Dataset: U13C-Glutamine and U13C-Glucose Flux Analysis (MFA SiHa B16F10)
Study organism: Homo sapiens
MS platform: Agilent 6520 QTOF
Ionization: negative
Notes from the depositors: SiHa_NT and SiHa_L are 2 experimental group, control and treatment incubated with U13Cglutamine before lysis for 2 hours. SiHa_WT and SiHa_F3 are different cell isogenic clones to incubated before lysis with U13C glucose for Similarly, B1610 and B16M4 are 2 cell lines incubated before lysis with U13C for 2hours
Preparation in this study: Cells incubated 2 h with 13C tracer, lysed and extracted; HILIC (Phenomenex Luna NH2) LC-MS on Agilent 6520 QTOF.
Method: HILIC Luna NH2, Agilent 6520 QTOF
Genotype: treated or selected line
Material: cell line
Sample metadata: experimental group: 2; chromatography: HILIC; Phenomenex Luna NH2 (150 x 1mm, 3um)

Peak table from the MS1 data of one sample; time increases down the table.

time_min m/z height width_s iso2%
0.12 334.145 1.2e3 5 -
0.16 249.031 1.8e3 5 -
0.16 176.929 9.8e2 26 -
0.22 195.033 1.1e3 27 -
0.24 465.149 1.3e3 9 -
0.26 379.905 1.1e3 7 -
0.27 325.033 1.1e3 16 -
0.31 193.054 2.6e3 26 -
0.31 272.104 1.0e3 17 -
0.32 379.910 1.3e3 21 -
0.32 270.880 9.9e2 29 -
0.36 171.137 1.0e3 17 -
0.46 168.965 1.1e3 25 -
0.47 249.033 1.7e3 7 -
0.49 255.234 2.3e3 10 -
0.49 249.027 1.6e3 11 -
0.49 465.159 1.5e3 6 -
0.49 352.858 1.3e3 23 -
0.49 176.981 1.0e3 30 -
0.51 318.887 1.6e3 37 -
0.51 272.098 1.0e3 14 -
0.52 198.954 1.1e3 59 -
0.59 194.904 2.6e3 18 -
0.64 330.992 1.0e3 20 -
0.67 465.163 1.7e3 6 -
0.71 259.921 1.9e3 86 -
0.71 214.913 1.1e3 56 -
0.72 379.908 1.1e3 86 -
0.74 334.143 1.2e3 56 -
0.81 176.929 1.0e3 9 -
0.82 194.931 2.5e3 10 -
0.84 235.181 1.4e3 64 -
0.84 260.918 1.2e3 32 -
0.86 234.924 1.4e3 9 -
0.89 291.101 1.1e3 16 -
0.91 345.016 9.9e2 16 -
0.94 254.906 1.2e3 28 -
0.96 727.990 1.0e3 29 -
1.01 314.900 1.1e3 17 -
1.02 168.962 1.1e3 19 -
1.06 270.882 9.9e2 24 -
1.07 448.990 1.0e3 31 -
1.09 352.859 1.4e3 69 -
1.12 210.927 2.3e3 46 -
1.14 234.922 1.3e3 23 -
1.16 194.935 2.1e3 9 -
1.16 465.161 1.8e3 17 -
1.16 235.179 1.0e3 17 -
1.17 406.159 1.6e3 54 -
1.17 209.068 1.4e3 72 -
1.19 294.889 1.2e3 53 -
1.19 330.989 1.0e3 7 -
1.19 442.139 1.0e3 16 -
1.22 409.240 1.1e3 41 -
1.24 272.102 1.3e3 48 -
1.24 198.952 1.0e3 36 -
1.27 260.918 1.1e3 17 -
1.29 318.888 1.4e3 40 -
1.32 325.034 1.2e3 14 -
1.34 312.984 1.3e3 50 -
1.36 318.147 1.0e3 38 -
1.37 409.242 1.4e3 30 -
1.37 370.865 1.2e3 13 -
1.39 367.244 1.5e3 57 -
1.46 352.857 1.5e3 43 -
1.46 291.102 1.4e3 30 -
1.46 276.931 9.8e2 21 -
1.47 358.879 1.1e3 32 -
1.49 264.006 1.0e3 19 -
1.49 168.963 1.0e3 32 -
1.51 460.968 1.0e3 32 -
1.51 290.059 9.9e2 21 -
1.52 171.138 1.2e3 28 -
1.54 599.231 1.5e3 85 -
1.56 194.935 2.3e3 17 -
1.56 259.919 1.7e3 12 -
1.56 442.138 1.0e3 15 -
1.57 330.917 1.4e3 99 -
1.61 380.906 2.4e3 40 -
1.61 210.927 2.1e3 23 -
1.61 297.028 1.5e3 99 -
1.62 406.158 1.8e3 19 -
1.66 465.167 1.7e3 15 -
1.66 274.881 1.3e3 19 -
1.67 210.925 1.8e3 4 -
1.67 443.130 1.3e3 92 -
1.67 442.133 1.1e3 23 -
1.69 257.924 2.1e3 59 -
1.69 599.235 1.7e3 7 -
1.69 370.868 1.2e3 20 -
1.69 260.921 1.1e3 25 -
1.71 260.918 1.4e3 17 -
1.76 211.074 1.8e3 10 -
1.76 120.038 1.6e3 12 -
1.76 443.135 1.3e3 6 -
1.76 272.101 1.2e3 21 -
1.81 261.058 1.2e3 23 -
1.84 318.149 1.7e3 34 -
1.84 195.034 1.5e3 7 -
1.84 361.187 1.3e3 12 -
1.86 345.089 2.4e3 22 -
1.86 326.031 1.1e3 5 -
1.87 194.938 3.2e3 37 -
1.89 274.053 2.0e3 19 -
1.89 248.047 1.0e3 9 -
1.91 176.983 1.7e3 25 -
1.91 377.188 1.2e3 26 -
1.92 141.017 2.2e3 31 -
1.92 361.191 1.6e3 28 -
1.92 448.264 1.4e3 18 -
1.92 214.914 1.1e3 17 -
1.92 202.054 1.1e3 23 -
1.92 134.973 1.1e3 32 -
1.92 304.171 1.1e3 16 -
1.92 463.272 9.9e2 20 -
1.92 196.996 9.9e2 8 -
1.94 334.143 1.7e3 21 -
1.94 289.063 1.7e3 24 -
1.94 263.103 1.4e3 20 -
1.94 312.988 1.3e3 16 -
1.94 364.889 1.3e3 21 -
1.94 291.103 1.3e3 7 -
1.94 347.095 1.1e3 14 -
1.94 277.121 1.1e3 38 -
1.96 288.910 2.8e3 20 -
1.96 489.287 1.2e3 8 -
1.96 329.094 1.0e3 17 -
1.97 253.020 3.0e3 51 -
1.97 254.959 1.6e3 13 -
1.97 306.073 1.3e3 26 -
1.97 196.907 1.2e3 18 -
1.97 293.892 1.2e3 21 -
1.97 261.129 1.0e3 14 -
1.99 192.070 2.0e3 26 -
1.99 304.063 1.8e3 25 -
1.99 294.891 1.4e3 17 -
1.99 274.881 1.3e3 13 -
2.02 234.923 2.6e3 21 -
2.02 248.044 1.2e3 20 -
2.02 489.294 1.1e3 30 -
2.04 288.069 1.3e3 9 -
2.04 254.905 1.2e3 58 -
2.04 138.935 1.0e3 17 -
2.04 494.299 9.8e2 15 -
2.06 339.035 1.4e3 27 -
2.07 233.924 2.8e3 24 -
2.07 432.262 1.7e3 39 -
2.07 208.069 1.4e3 6 -
2.09 274.055 1.6e3 9 -
2.11 449.283 1.2e3 34 -
2.11 138.937 1.1e3 39 -
2.12 246.939 1.6e3 20 -
2.12 304.166 1.6e3 19 -
2.12 475.290 1.4e3 21 -
2.12 233.045 1.2e3 23 -
2.12 150.939 1.2e3 7 -
2.14 416.268 1.8e3 40 -
2.14 176.931 1.2e3 6 -
2.14 235.110 1.1e3 37 -
2.14 519.326 1.0e3 23 -
2.16 447.272 1.8e3 33 -
2.16 433.281 1.2e3 6 -
2.16 607.380 1.2e3 28 -
2.17 263.098 1.7e3 18 -
2.19 461.292 1.4e3 13 -
2.19 404.229 1.1e3 32 -
2.19 137.937 1.1e3 30 -
2.19 98.952 1.0e3 36 -
2.21 449.174 1.1e3 20 -
2.22 168.963 3.0e3 31 -
2.22 206.162 1.3e3 29 -
2.22 176.981 1.2e3 16 -
2.22 448.259 1.1e3 10 -
2.22 187.973 1.0e3 19 -
2.24 695.314 1.6e3 33 -
2.26 279.125 1.0e3 13 -
2.26 413.201 1.0e3 10 -
2.26 176.928 9.8e2 13 -
2.29 343.170 2.7e3 30 -
2.29 219.175 2.4e3 24 -
2.29 406.163 1.8e3 8 -
2.29 152.932 1.3e3 26 -
2.31 281.054 2.5e3 27 -
2.31 413.194 1.0e3 7 -
2.32 421.146 1.6e3 30 -
2.34 261.126 1.4e3 28 -
2.34 329.283 1.4e3 9 -
2.34 212.080 1.2e3 7 -
2.36 265.110 1.2e3 10 -
2.36 259.109 1.2e3 15 -
2.36 459.308 1.1e3 6 -
2.37 314.083 1.0e3 9 -
2.39 150.935 1.9e3 25 -
2.41 178.087 1.6e3 23 -
2.41 332.268 1.1e3 17 -
2.41 318.146 9.8e2 11 -
2.42 793.309 2.7e3 15 41
2.42 123.011 2.0e3 21 -
2.42 345.281 1.6e3 16 -
2.44 405.301 2.9e3 20 -
2.44 679.544 2.2e3 17 -
2.46 329.286 1.6e3 10 -
2.46 715.599 1.6e3 12 -
2.46 461.356 1.4e3 15 -
2.46 716.600 1.2e3 13 -
2.46 653.533 1.1e3 18 -
2.46 329.219 1.1e3 32 -
2.46 553.196 1.0e3 17 -
2.47 477.355 2.5e3 15 -
2.47 473.381 1.5e3 19 -
2.47 171.137 1.3e3 15 -
2.47 682.582 1.2e3 20 -
2.47 225.029 1.2e3 8 -
2.47 433.132 1.2e3 17 -
2.47 684.595 1.2e3 16 -
2.47 466.170 1.2e3 9 -
2.47 272.107 1.1e3 8 -
2.47 681.524 1.1e3 17 -
2.47 691.975 1.1e3 43 -
2.47 680.562 1.1e3 9 -
2.47 298.052 1.0e3 9 -
2.47 653.524 9.9e2 14 -
2.49 240.059 2.7e3 11 -
2.49 617.480 2.6e3 14 28
2.49 673.250 1.2e3 13 -
2.49 329.214 1.2e3 11 -
2.51 149.008 2.9e3 12 -
2.51 297.047 2.7e3 13 -
2.51 479.176 2.2e3 19 -
2.51 224.028 2.2e3 12 -
2.51 91.023 2.2e3 9 -
2.51 533.391 2.1e3 12 -
2.51 611.357 1.5e3 16 -
2.51 259.110 1.2e3 14 -
2.51 149.054 1.1e3 16 -
2.51 403.304 1.1e3 7 -
2.51 253.077 9.8e2 13 -
2.52 677.547 2.6e3 15 -
2.52 359.119 2.0e3 9 -
2.52 167.059 2.0e3 8 -
2.52 241.059 1.9e3 11 -
2.52 370.868 1.8e3 6 -
2.52 635.208 1.6e3 19 -
2.52 233.924 1.4e3 8 -
2.52 281.246 1.3e3 15 -
2.52 274.879 1.2e3 7 -
2.52 151.059 1.1e3 15 -
2.52 364.976 1.1e3 4 -
2.52 401.322 1.0e3 5 -
2.52 587.323 1.0e3 14 -
2.54 293.055 3.0e3 18 -
2.54 212.081 2.2e3 7 -
2.54 125.036 1.9e3 16 -
2.54 409.242 1.9e3 21 -
2.54 290.057 1.7e3 83 -
2.54 305.012 1.6e3 6 -
2.54 120.986 1.6e3 7 -
2.54 286.999 1.5e3 5 -
2.54 174.053 1.5e3 5 -
2.54 352.857 1.5e3 19 -
2.54 263.006 1.3e3 5 -
2.54 156.079 1.2e3 20 -
2.54 317.100 1.1e3 17 -
2.56 367.240 1.8e3 26 -
2.56 940.001 1.4e3 16 -
2.56 278.170 1.0e3 10 -
2.57 982.997 2.6e3 53 -
2.57 315.201 1.4e3 11 -
2.57 958.972 1.4e3 15 -
2.59 272.102 2.0e3 13 -
2.59 727.992 1.3e3 22 -
2.61 492.343 2.1e3 18 -
2.61 580.360 1.6e3 14 -
2.61 538.349 1.5e3 14 -
2.61 564.353 1.4e3 14 -
2.61 585.358 9.9e2 16 -
2.64 582.372 2.7e3 15 42
2.64 556.330 1.3e3 17 -
2.64 295.052 1.0e3 14 -
2.66 554.345 2.9e3 16 -
2.66 566.378 2.1e3 15 54
2.67 325.030 1.7e3 10 -
2.67 944.939 1.2e3 14 -
2.67 557.349 1.2e3 13 -
2.67 134.047 1.1e3 14 -
2.69 994.936 1.6e3 18 -
2.72 283.263 2.5e3 46 -
2.74 258.920 2.8e3 35 -
2.74 167.067 1.3e3 10 -
2.76 177.041 1.3e3 17 -
2.77 281.054 2.5e3 24 -
2.79 290.062 1.4e3 11 -
2.81 235.178 1.2e3 14 -
2.81 327.024 1.1e3 14 -
2.82 285.045 2.1e3 63 -
2.82 253.022 1.3e3 13 -
2.82 477.103 1.1e3 23 -
2.86 291.066 1.5e3 7 -
2.87 259.111 1.3e3 4 -
2.89 361.006 2.4e3 53 28
2.89 310.901 1.1e3 38 -
2.89 377.270 1.1e3 14 -
2.91 366.029 1.9e3 21 -
2.91 489.278 1.2e3 14 -
2.91 745.546 1.2e3 18 -
2.92 473.282 2.8e3 14 -
2.92 873.537 1.9e3 18 -
2.92 439.148 1.3e3 32 -
2.92 839.487 1.3e3 10 -
2.92 433.137 1.1e3 18 -
2.92 222.050 9.9e2 12 -
2.94 588.438 1.6e3 20 -
2.94 177.040 1.3e3 13 -
2.94 335.224 1.0e3 11 -
2.96 817.504 2.6e3 18 -
2.96 841.507 2.6e3 22 -
2.96 349.234 1.3e3 5 -
2.96 351.220 1.0e3 11 -
2.97 307.193 1.2e3 17 -
2.97 209.068 1.1e3 25 -
2.97 439.142 1.1e3 12 -
2.99 321.209 1.7e3 13 -
2.99 463.291 1.5e3 19 -
2.99 291.072 1.4e3 8 -
2.99 425.257 1.1e3 9 -
2.99 847.532 1.1e3 8 -
2.99 765.568 9.8e2 14 -
3.01 843.516 2.0e3 21 -
3.01 842.507 1.8e3 18 -
3.01 818.508 1.6e3 20 -
3.01 156.077 1.1e3 31 -
3.02 337.202 1.7e3 15 -
3.02 685.528 1.6e3 22 -
3.02 845.526 1.6e3 22 -
3.02 247.042 1.6e3 27 -
3.04 791.490 2.0e3 18 -
3.04 774.574 1.6e3 14 -
3.04 364.980 1.2e3 8 -
3.04 259.109 9.8e2 14 -
3.06 381.227 1.6e3 18 -
3.06 198.953 1.1e3 44 -
3.07 263.097 2.4e3 46 -
3.07 397.225 1.6e3 18 -
3.07 282.034 1.2e3 16 -
3.07 846.529 1.2e3 15 -
3.07 265.093 1.0e3 10 -
3.09 462.300 1.1e3 17 -
3.11 309.174 2.6e3 20 -
3.11 279.164 1.7e3 11 -
3.11 796.521 1.6e3 27 -
3.11 526.290 1.4e3 15 -
3.11 775.565 1.3e3 28 -
3.12 217.034 2.3e3 52 -
3.12 793.503 2.3e3 22 -
3.12 250.145 1.4e3 13 -
3.12 526.297 1.3e3 22 -
3.12 524.280 1.3e3 16 -
3.12 602.455 1.2e3 17 -
3.12 501.283 9.9e2 16 -
3.14 217.033 2.4e3 34 -
3.14 353.200 2.3e3 15 -
3.14 366.028 1.8e3 34 -
3.16 825.539 3.2e3 25 42
3.16 465.166 1.6e3 28 -
3.16 404.142 1.4e3 54 -
3.16 836.544 1.2e3 16 -
3.16 399.118 1.1e3 30 -
3.17 266.151 2.6e3 15 -
3.17 500.276 2.6e3 20 -
3.17 436.282 2.4e3 18 -
3.17 477.100 1.5e3 90 -
3.17 478.298 1.3e3 9 -
3.17 441.252 1.1e3 14 -
3.17 259.112 1.0e3 9 -
3.19 267.147 1.3e3 13 -
3.21 749.553 3.0e3 21 -
3.21 480.307 2.1e3 19 -
3.21 795.519 2.1e3 32 -
3.21 209.070 1.1e3 5 -
3.21 799.527 1.0e3 17 -
3.22 281.105 1.6e3 43 -
3.22 481.303 1.6e3 19 -
3.22 177.042 1.3e3 16 -
3.22 263.004 1.1e3 43 -
3.24 483.121 2.3e3 84 -
3.24 567.199 1.8e3 33 -
3.24 120.986 1.5e3 61 -
3.24 368.027 1.2e3 29 -
3.24 368.107 1.2e3 7 -
3.24 498.261 1.1e3 6 -
3.24 279.160 1.0e3 5 -
3.26 220.051 2.6e3 41 -
3.26 798.535 1.4e3 33 -
3.26 419.154 1.3e3 33 -
3.27 482.122 1.3e3 55 -
3.27 368.112 1.2e3 19 -
3.29 368.023 9.8e2 18 -
3.31 369.120 1.4e3 16 -
3.31 286.101 1.4e3 28 -
3.31 399.114 1.3e3 45 -
